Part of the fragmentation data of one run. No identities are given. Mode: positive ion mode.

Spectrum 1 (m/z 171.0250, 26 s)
# mass	Int.
171.025	100
142.051	30
143.057	9
135.026	8
152.096	8
130.008	7
86.099	7
105.001	6
142.026	6
152.055	6
120.985	5
161.029	5
114.056	5
147.115	5
148.056	5
150.012	5
169.158	4

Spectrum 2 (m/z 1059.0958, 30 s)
# mass	Int.
138.090	100
121.064	51
922.005	34
139.091	11
923.009	11
789.981	6
429.134	5
922.880	4
120.141	4
177.054	4
365.103	4
91.055	4
330.907	3
430.135	3

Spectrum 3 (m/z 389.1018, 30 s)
# mass	Int.
389.100	100
97.028	17
170.992	15
145.044	14
266.146	11
207.079	10
342.086	10
155.068	10
345.160	10
155.047	9
325.056	9
231.049	9
247.048	9
280.012	9
313.065	9
129.052	8
149.007	8
147.040	8

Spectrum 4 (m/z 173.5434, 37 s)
# mass	Int.
171.040	100
162.035	29
139.034	8
119.016	7
150.011	6
139.852	5
120.982	4
128.022	4
137.031	4
106.009	4
85.025	3
164.010	3
101.006	3
143.002	3
148.039	3
157.046	3

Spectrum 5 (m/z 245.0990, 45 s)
# mass	Int.
245.103	100
229.083	16
175.038	10
223.054	9
196.029	8
119.046	8
190.923	7
129.102	7
188.058	7
221.945	7
192.034	6
239.934	6
222.070	6
131.048	5
221.030	5
242.300	5
208.057	5
225.113	5

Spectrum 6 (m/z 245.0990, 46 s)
# mass	Int.
229.081	100
189.055	54
131.048	51
144.023	38
228.939	36
231.017	33
159.047	30
204.055	30
98.975	28
128.985	28
169.095	28
234.949	27
175.034	26
177.053	26
203.030	26
144.056	24
202.022	24
194.939	22

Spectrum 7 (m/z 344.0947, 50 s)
# mass	Int.
344.094	100
182.043	31
138.054	20
145.085	6
201.058	5
152.040	5
163.072	5
182.005	5
201.997	5
300.116	4
264.916	4
256.951	4
243.176	4
227.985	4
322.915	3
243.063	3
185.031	3
206.080	3

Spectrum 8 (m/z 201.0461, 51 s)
# mass	Int.
116.070	100
156.067	63
176.982	57
196.029	56
199.040	50
184.965	49
140.068	47
158.962	44
140.961	43
172.028	41
174.982	37
181.942	37
190.034	35
166.047	34
185.981	34
194.993	32
178.983	31
98.970	29

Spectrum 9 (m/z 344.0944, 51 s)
# mass	Int.
344.093	100
138.051	24
182.043	17
179.084	6
107.060	5
200.157	5
160.057	5
243.171	5
139.058	4
85.026	4
342.058	4
182.115	4
116.073	4
129.052	4
261.012	4
289.064	4
301.085	4
185.042	3

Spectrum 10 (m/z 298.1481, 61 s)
# mass	Int.
119.068	100
101.057	38
83.049	11
187.041	11
276.005	11
278.904	11
127.151	8
193.049	8
241.150	8
181.091	8
249.997	8
256.912	8
278.864	8
84.042	7
217.041	7
298.144	6
83.100	5
260.904	5

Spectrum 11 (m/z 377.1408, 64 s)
# mass	Int.
377.141	100
127.037	25
279.048	6
375.164	5
231.085	4
168.145	4
206.038	4
297.969	4
282.039	3
180.956	3
128.041	3
353.860	3
85.027	2
184.081	2
187.975	2
279.018	2
290.883	2
360.048	2

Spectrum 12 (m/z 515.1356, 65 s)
# mass	Int.
515.137	100
471.146	22
267.082	13
472.164	7
429.144	6
127.040	6
205.049	6
200.086	4
271.041	4
428.730	3
383.131	3
191.120	3
260.013	3
160.075	3
264.111	2
445.089	2
197.069	2
390.081	2

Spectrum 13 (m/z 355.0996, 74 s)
# mass	Int.
355.099	100
182.080	21
192.041	18
353.099	13
309.111	12
177.051	11
157.824	10
133.062	9
177.022	9
296.902	8
155.107	8
288.050	8
348.016	8
349.201	8
143.052	8
147.038	7
151.024	7
151.047	7

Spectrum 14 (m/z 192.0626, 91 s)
# mass	Int.
192.066	100
177.040	40
151.117	15
178.055	10
167.133	10
182.053	10
167.975	6
169.022	6
130.078	5

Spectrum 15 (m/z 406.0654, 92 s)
# mass	Int.
177.053	100
145.026	33
178.058	14
233.026	11
199.038	10
149.056	5
160.074	4
287.040	3
179.064	3

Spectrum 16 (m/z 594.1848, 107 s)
# mass	Int.
207.063	100
175.041	26
389.150	19
177.055	19
369.113	17
208.066	13
145.028	11
370.139	10
191.022	10
245.031	9
517.754	8
411.132	8
337.057	8
209.095	8
591.254	8
148.045	7
349.133	7
172.094	7

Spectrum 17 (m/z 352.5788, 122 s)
# mass	Int.
332.065	100
281.046	41
245.038	25
155.143	21
333.063	18
290.061	13
341.067	12
236.032	12
238.030	12
325.062	11
231.042	10
263.040	10
175.040	10
282.045	9
272.051	9
230.038	8
195.017	8
215.019	7

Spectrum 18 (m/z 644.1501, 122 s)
# mass	Int.
629.145	100
644.146	67
625.178	40
429.048	39
459.054	31
316.097	28
207.068	27
527.104	26
319.083	25
573.092	23
487.132	23
501.069	23
421.091	22
469.103	22
627.307	21
611.140	20
612.136	20
251.054	20

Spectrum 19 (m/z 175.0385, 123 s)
# mass	Int.
164.030	100
120.080	61
175.037	59
158.001	48
167.002	41
139.040	40
148.042	38
156.966	38
163.105	34
173.034	34
128.947	33
119.046	32
113.962	29
156.110	27
158.993	27
90.948	26
92.054	26
150.006	25

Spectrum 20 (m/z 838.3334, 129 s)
# mass	Int.
838.336	100
820.330	18
821.330	10
225.094	8
285.130	8
286.110	8
691.263	8
517.133	7
675.268	7
372.161	7
810.331	7
110.073	7
197.108	7
135.039	6
378.142	6
833.804	6
751.300	6
663.309	5

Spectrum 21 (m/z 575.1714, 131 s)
# mass	Int.
575.172	100
207.063	24
177.052	10
572.169	9
207.110	7
189.103	7
147.037	6
229.083	5
407.035	5
557.210	5
251.090	4
349.136	4
350.204	4
490.822	4
572.647	4
189.051	4
413.135	4
257.039	4

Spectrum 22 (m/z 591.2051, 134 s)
# mass	Int.
591.206	100
232.070	13
429.151	8
365.112	7
589.222	5
588.186	4
409.096	4
337.063	4
351.104	3
577.151	3
337.106	3
341.155	3
267.118	3
353.110	3
352.097	3
429.044	3
237.017	3
355.107	3

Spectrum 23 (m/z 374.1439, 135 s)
# mass	Int.
91.054	100
127.038	73
145.048	66
249.059	52
105.017	50
85.027	45
177.057	40
231.050	39
327.160	27
327.078	27
175.072	20
213.041	19
369.093	18
149.054	15
250.062	15
195.060	15
354.891	14
97.025	14

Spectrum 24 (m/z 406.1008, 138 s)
# mass	Int.
406.102	100
377.045	40
85.028	19
137.056	17
364.673	17
395.069	12
303.078	12
259.058	11
361.147	10
240.063	10
151.076	10
223.058	10
333.066	10
165.110	9
337.109	9
380.115	9
383.108	9
267.065	9

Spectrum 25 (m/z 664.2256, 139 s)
# mass	Int.
337.106	100
355.118	62
338.106	32
305.083	31
201.053	26
137.061	19
325.108	18
85.027	13
502.180	12
356.117	11
290.057	10
326.107	10
293.075	10
277.087	8
177.050	8
249.092	7
339.108	7
304.072	7

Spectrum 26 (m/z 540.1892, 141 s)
# mass	Int.
209.080	100
219.101	20
149.059	14
177.052	13
210.083	11
181.086	10
121.065	8
153.087	6
229.085	5
227.169	4
207.059	4
137.059	3
237.112	3

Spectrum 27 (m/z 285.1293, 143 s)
# mass	Int.
285.129	100
116.070	7
137.103	7
226.048	6
261.075	6
281.078	6
220.052	6
150.136	6
207.131	6
243.042	5
263.907	5
181.098	5
273.080	5
177.053	4
237.984	4
264.074	4
227.023	4
146.095	4

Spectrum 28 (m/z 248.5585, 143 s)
# mass	Int.
151.038	100
237.050	59
246.056	28
203.021	28
185.011	13
179.021	13
221.033	12
143.001	10
161.013	8
152.041	8
177.005	6
124.990	5
238.053	5
242.066	4
233.040	3
158.995	3

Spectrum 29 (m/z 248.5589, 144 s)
# mass	Int.
151.038	100
203.023	37
237.053	37
246.059	32
221.031	21
124.990	10
179.024	10
185.009	9
245.027	7
177.005	6
158.999	6
99.051	5
161.011	5
219.017	5
168.066	5
204.021	4
143.004	4
131.106	4

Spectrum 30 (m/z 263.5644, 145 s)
# mass	Int.
181.047	100
252.057	43
261.062	34
203.021	26
221.031	17
179.024	15
161.014	14
142.997	13
245.033	10
187.092	8
153.051	7
253.057	7
245.142	7
182.052	6
185.007	5
111.043	5
252.305	5
171.067	4

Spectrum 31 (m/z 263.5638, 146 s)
# mass	Int.
181.047	100
261.063	53
252.057	25
187.093	25
245.138	24
203.020	18
221.030	14
245.109	14
179.021	12
183.024	8
229.078	8
177.056	7
142.997	7
111.043	7
246.135	6
253.064	6
129.057	6
101.061	6

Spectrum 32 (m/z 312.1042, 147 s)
# mass	Int.
312.101	100
240.086	45
151.038	33
167.066	28
282.093	21
147.043	19
232.073	18
158.992	17
204.051	17
177.046	17
209.046	17
270.114	16
303.031	16
302.114	15
120.076	15
288.061	15
149.058	14
168.068	14

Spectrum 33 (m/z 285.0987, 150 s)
# mass	Int.
242.080	100
221.036	57
233.076	37
224.069	34
160.067	33
155.050	28
220.048	27
149.025	27
267.103	27
98.975	26
146.061	25
160.990	24
257.092	24
251.066	24
181.928	23
182.996	23
207.060	23
192.034	21

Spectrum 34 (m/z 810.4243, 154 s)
# mass	Int.
810.426	100
347.074	21
195.119	4
351.213	4
207.063	4
597.319	3
332.058	3
765.407	3
352.214	3
334.188	3
561.147	3
500.260	3
307.192	3
681.157	3
681.310	3
145.053	3
127.035	2
468.095	2

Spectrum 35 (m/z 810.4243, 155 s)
# mass	Int.
810.428	100
347.073	18
807.201	11
207.060	9
808.204	6
598.315	6
429.125	4
138.123	4
177.056	4
624.202	4
284.111	4
409.121	4
597.310	4
793.375	4
609.254	4
653.179	4
249.111	4
464.125	4

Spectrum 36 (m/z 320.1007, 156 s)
# mass	Int.
167.070	100
311.091	45
217.049	23
301.315	16
112.991	14
177.056	14
317.837	14
318.178	14
309.153	13
129.075	13
224.061	13
268.056	12
281.089	12
223.021	11
195.100	11
190.025	10
269.030	10
287.047	10

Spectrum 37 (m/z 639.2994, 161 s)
# mass	Int.
475.268	100
457.257	50
445.258	30
439.246	27
333.061	25
458.260	24
177.054	20
207.064	17
476.272	17
185.080	15
155.084	15
379.228	13
325.111	12
446.263	12
183.113	10
209.118	10
597.284	10
415.247	10

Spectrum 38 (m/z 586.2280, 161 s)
# mass	Int.
380.169	100
586.228	91
218.116	37
207.063	34
381.174	21
175.039	11
200.106	7
174.089	5
147.044	5
219.119	4
336.151	4
177.051	3
119.049	3

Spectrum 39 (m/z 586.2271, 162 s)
# mass	Int.
380.168	100
586.227	77
207.066	53
218.116	23
381.175	20
175.034	18
177.054	14
145.030	11
147.042	10
409.075	8
176.042	7
174.094	7
228.098	6
200.107	5
219.121	5
369.101	4
583.204	4
336.135	4

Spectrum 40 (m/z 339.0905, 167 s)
# mass	Int.
177.053	100
337.105	94
272.061	63
263.055	38
179.067	32
145.027	22
281.065	18
330.088	18
150.066	17
241.033	17
143.001	17
305.046	17
147.039	15
161.060	15
219.018	15
321.095	15
179.024	14
334.039	13

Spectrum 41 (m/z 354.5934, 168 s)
# mass	Int.
303.084	100
343.086	55
325.076	48
201.053	37
334.077	35
153.016	31
237.025	29
145.030	28
305.080	25
175.041	24
273.048	23
231.063	22
177.052	21
301.074	21
158.992	20
119.046	20
324.898	16
178.064	16

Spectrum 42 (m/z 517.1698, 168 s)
# mass	Int.
355.117	100
201.050	64
517.175	59
337.110	58
175.036	42
207.062	42
356.126	34
235.072	33
305.076	26
233.063	25
137.056	25
265.079	25
325.098	23
385.118	22
279.065	21
515.209	21
147.039	20
367.115	19

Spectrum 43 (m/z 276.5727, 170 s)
# mass	Int.
207.063	100
256.059	59
175.038	46
265.063	38
222.047	36
203.024	32
221.029	21
119.048	19
143.001	17
147.044	16
208.066	16
185.010	14
263.040	13
161.010	12
231.050	10
179.022	10
242.061	9
257.062	8

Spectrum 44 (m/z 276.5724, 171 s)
# mass	Int.
207.064	100
256.060	78
175.037	54
203.023	41
222.046	33
265.065	27
143.001	22
208.067	15
221.034	14
147.045	13
242.065	13
124.990	11
231.051	10
185.011	9
179.021	8
177.007	7
119.045	7
245.030	7

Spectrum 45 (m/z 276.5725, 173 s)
# mass	Int.
207.064	100
256.060	51
175.039	43
203.024	40
234.951	37
222.044	35
221.031	29
177.007	24
265.070	22
213.040	18
207.023	16
179.019	11
208.066	10
263.041	10
124.993	10
274.068	10
161.008	10
273.963	9

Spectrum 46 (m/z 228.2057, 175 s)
# mass	Int.
228.205	100
183.151	67
175.036	48
214.062	30
184.152	29
121.995	20
140.979	17
156.141	16
209.068	16
131.046	16
214.031	16
187.039	15
199.039	14
146.958	14
191.011	14
209.103	14
157.145	13
184.094	13

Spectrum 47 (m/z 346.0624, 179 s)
# mass	Int.
346.063	100
332.058	61
324.079	37
137.055	29
315.052	26
319.079	21
304.047	19
177.006	16
111.082	16
161.013	16
301.027	15
162.034	15
201.007	15
300.023	15
261.025	14
204.016	14
325.116	13
327.166	13

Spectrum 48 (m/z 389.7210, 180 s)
# mass	Int.
389.721	100
375.725	15
340.206	7
376.227	6
354.203	5
86.095	5
254.159	4
130.064	4
185.103	4
159.092	3
351.213	3
298.164	2
381.702	2
381.204	2
354.701	2
237.131	2
195.110	2
341.207	2

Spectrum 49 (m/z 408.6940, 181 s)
# mass	Int.
408.691	100
379.168	47
130.065	24
400.175	18
272.797	15
163.065	14
388.181	14
167.072	13
177.055	13
325.099	13
379.677	13
137.055	12
244.077	12
95.031	11
388.885	11
294.120	11
359.180	11
186.037	10

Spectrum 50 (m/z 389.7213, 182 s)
# mass	Int.
389.722	100
375.726	19
340.204	12
354.206	11
354.700	9
165.088	7
376.223	7
207.100	7
185.106	7
161.097	6
159.089	5
189.093	5
351.211	4
298.163	4
353.711	4
340.701	3
138.130	3
86.096	3

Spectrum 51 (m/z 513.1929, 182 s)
# mass	Int.
513.199	100
427.154	86
428.167	22
409.133	9
265.113	9
163.077	8
176.073	7
149.059	7
247.094	7
295.100	6
429.158	6
291.064	6
161.057	6
199.983	6
207.103	6
334.095	6
117.032	5
240.011	5

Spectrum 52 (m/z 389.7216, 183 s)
# mass	Int.
389.721	100
375.719	23
86.095	16
161.092	13
354.199	11
376.228	9
174.066	8
207.068	8
269.078	7
340.703	7
328.120	6
177.053	6
339.124	6
340.201	6
253.089	6
248.070	6
209.119	6
376.133	6

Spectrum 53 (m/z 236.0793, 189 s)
# mass	Int.
203.022	100
149.093	77
121.098	72
124.990	47
221.035	37
161.013	34
143.001	31
179.019	27
236.077	25
116.983	24
193.054	17
213.938	17
174.059	16
205.031	15
122.103	15
107.083	14
115.052	14
133.074	14

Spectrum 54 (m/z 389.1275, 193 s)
# mass	Int.
337.105	100
294.081	47
285.079	35
222.064	33
307.090	32
137.059	28
256.080	25
389.123	22
158.997	21
213.056	18
265.087	17
219.059	16
281.075	16
207.097	15
255.072	13
339.104	12
153.055	12
165.089	12

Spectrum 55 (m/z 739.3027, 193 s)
# mass	Int.
531.208	100
207.099	79
165.090	71
369.151	70
495.187	45
351.142	31
513.189	31
225.110	30
161.097	28
137.093	27
355.121	22
737.241	21
532.205	21
127.038	18
514.201	16
477.167	16
305.076	14
147.082	13

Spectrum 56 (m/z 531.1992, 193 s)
# mass	Int.
207.063	100
385.121	14
353.108	12
177.056	11
335.089	11
369.104	11
175.036	9
208.059	9
153.057	8
367.115	8
531.201	8
167.071	7
529.178	7
370.124	7
119.047	7
386.124	6
279.100	6
351.107	6

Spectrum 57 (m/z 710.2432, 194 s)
# mass	Int.
153.053	100
530.160	62
500.152	58
353.100	55
468.129	50
177.055	32
207.061	27
531.174	25
323.091	25
501.155	22
367.118	18
201.059	16
325.100	16
137.060	16
293.081	14
265.084	13
512.145	12
339.118	12

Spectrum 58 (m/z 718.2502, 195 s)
# mass	Int.
209.081	100
387.143	73
191.069	41
388.146	17
177.053	17
355.118	16
151.037	15
137.059	14
210.082	12
325.104	11
181.047	10
417.154	9
263.093	8
207.064	8
356.119	8
167.068	7
163.076	5
359.154	5

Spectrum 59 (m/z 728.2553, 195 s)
# mass	Int.
530.169	100
325.103	78
153.053	62
353.099	42
500.157	41
468.129	36
531.166	36
383.108	30
207.060	28
177.054	24
292.069	23
725.285	22
725.222	22
167.071	21
326.109	20
487.151	19
201.051	17
501.154	17

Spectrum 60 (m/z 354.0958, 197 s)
# mass	Int.
207.068	100
127.037	41
296.015	30
287.061	29
177.055	28
244.059	27
239.007	25
215.046	24
267.022	23
351.105	23
317.054	21
201.056	20
147.045	18
216.052	18
133.064	17
207.034	16
223.998	16
234.063	16

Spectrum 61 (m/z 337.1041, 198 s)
# mass	Int.
337.101	100
207.065	17
177.058	15
294.914	12
296.045	12
246.040	11
137.027	11
220.029	11
201.005	11
327.113	11
304.055	10
273.105	10
296.144	10
312.909	10
162.060	10
206.088	10
213.091	10
289.995	10

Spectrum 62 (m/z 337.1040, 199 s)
# mass	Int.
337.101	100
207.068	13
312.923	11
147.119	10
161.059	9
315.137	9
335.099	8
217.062	8
191.137	7
186.070	7
305.080	7
145.010	7
175.039	7
210.024	7
251.091	7
286.030	7
307.016	7
124.986	6

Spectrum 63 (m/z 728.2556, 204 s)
# mass	Int.
530.166	100
153.052	37
500.159	36
353.104	29
468.129	29
383.109	18
355.113	18
531.175	17
325.105	15
501.168	14
191.067	13
530.120	11
365.098	10
366.107	10
177.057	10
179.068	10
321.074	10
726.244	9

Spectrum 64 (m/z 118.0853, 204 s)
# mass	Int.
118.087	100
118.122	17
117.024	10
117.065	7

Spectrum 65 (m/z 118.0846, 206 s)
# mass	Int.
118.085	100
118.122	48
117.071	10
116.970	8

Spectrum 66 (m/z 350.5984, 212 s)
# mass	Int.
315.081	100
281.068	43
272.062	31
325.107	21
263.055	15
143.001	13
233.057	12
203.022	12
326.106	12
337.105	10
293.078	9
209.046	9
201.053	9
324.088	8
323.066	8
278.058	6
177.006	6
307.094	6

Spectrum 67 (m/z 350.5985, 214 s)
# mass	Int.
315.084	100
325.103	33
324.083	32
272.062	29
337.095	22
201.006	21
201.058	20
195.011	18
98.974	17
330.081	17
278.061	17
336.103	17
257.077	16
276.105	16
325.067	16
209.064	16
285.079	16
109.028	15

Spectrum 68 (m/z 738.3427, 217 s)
# mass	Int.
738.344	100
377.657	16
736.362	13
735.337	12
735.838	7
720.334	6
708.329	6
378.158	6
207.064	6
710.351	5
693.337	3
368.654	2
690.321	2
355.118	2
137.061	2
325.106	2
721.350	2
692.326	2

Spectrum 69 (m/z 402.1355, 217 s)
# mass	Int.
269.084	100
298.086	47
350.115	43
235.071	30
353.157	30
335.147	29
278.099	25
341.112	22
181.042	21
172.039	18
226.061	18
177.006	17
391.159	17
203.025	17
235.043	17
244.058	17
277.072	17
245.032	16

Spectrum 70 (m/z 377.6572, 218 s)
# mass	Int.
377.660	100
368.653	10
220.081	6
360.160	5
354.151	4
240.085	4
353.679	4
306.084	4
363.652	4
311.147	4
336.879	4
319.124	3
204.073	3
234.098	3
179.006	3
160.065	3
181.031	3
260.118	3

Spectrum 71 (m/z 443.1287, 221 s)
# mass	Int.
362.097	100
441.079	40
304.077	34
391.097	33
371.105	31
353.094	29
382.104	27
434.125	27
443.130	23
347.096	22
313.085	21
361.084	21
295.068	18
376.107	18
366.112	17
335.091	17
367.087	17
298.081	14

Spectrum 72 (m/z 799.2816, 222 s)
# mass	Int.
137.059	100
533.179	97
167.071	61
369.132	45
367.114	36
355.116	35
201.055	33
353.103	33
213.051	24
695.230	19
534.185	19
515.170	19
351.123	17
385.128	16
356.118	15
303.124	14
219.067	14
354.097	13

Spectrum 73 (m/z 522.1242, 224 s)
# mass	Int.
274.070	100
522.122	47
275.075	17
231.052	7
177.052	6
259.046	5
167.063	4
508.006	4
507.496	4
518.998	4
431.143	3
260.049	3

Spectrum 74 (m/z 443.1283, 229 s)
# mass	Int.
441.078	100
304.079	57
286.067	50
371.106	47
295.070	41
362.107	31
366.111	25
376.097	23
395.097	22
137.060	22
315.138	21
347.093	20
163.072	19
81.032	19
288.064	17
310.077	17
214.992	16
323.051	16

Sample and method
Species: Citrus sinensis
MS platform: maXis 4G
Preparation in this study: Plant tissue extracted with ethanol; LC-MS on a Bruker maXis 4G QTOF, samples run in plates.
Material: Leaf
Genotype: rootstock: Swingle
Hlb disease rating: 5
Strain: Valencia
Project: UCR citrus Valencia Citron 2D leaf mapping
